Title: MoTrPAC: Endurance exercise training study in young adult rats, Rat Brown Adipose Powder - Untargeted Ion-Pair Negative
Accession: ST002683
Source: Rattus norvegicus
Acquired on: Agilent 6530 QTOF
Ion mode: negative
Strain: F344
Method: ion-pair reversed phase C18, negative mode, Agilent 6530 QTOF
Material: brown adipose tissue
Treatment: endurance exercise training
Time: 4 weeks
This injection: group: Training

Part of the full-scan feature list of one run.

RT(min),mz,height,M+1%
14.27,1020.993,2.3e3,-
14.28,1139.001,3.7e3,-
14.28,1048.004,3.5e3,-
14.28,1144.996,3.3e3,-
14.28,1197.000,3.3e3,93
14.28,989.999,3.1e3,-
14.28,1154.996,3.1e3,-
14.28,1094.996,3.1e3,-
14.28,1138.009,3.0e3,-
14.28,1130.998,3.0e3,108
14.28,1038.989,3.0e3,-
14.28,1112.007,2.9e3,96
14.28,1086.997,2.8e3,-
14.28,1018.002,2.6e3,92
14.28,1096.017,2.6e3,-
14.28,990.989,2.5e3,-
14.28,1014.236,2.4e3,58
14.28,998.999,2.4e3,-
14.30,434.268,7.0e3,-
14.30,992.255,5.9e3,45
14.30,267.134,4.8e3,-
14.30,1116.005,3.5e3,95
14.30,1146.997,3.4e3,90
14.30,1157.000,3.4e3,86
14.30,1124.999,3.3e3,-
14.30,1168.992,3.3e3,-
14.30,1142.998,3.2e3,-
14.30,1050.995,2.8e3,98
14.30,1048.994,2.7e3,-
14.30,1028.992,2.5e3,100
14.30,295.214,2.5e3,-
14.30,1044.994,2.4e3,-
14.30,970.002,2.3e3,-
14.32,401.880,1.2e4,-
14.32,1189.002,3.5e3,76
14.32,1050.006,3.5e3,-
14.32,1100.996,3.4e3,93
14.32,1164.998,3.2e3,-
14.32,1058.991,3.1e3,86
14.32,1162.011,3.0e3,-
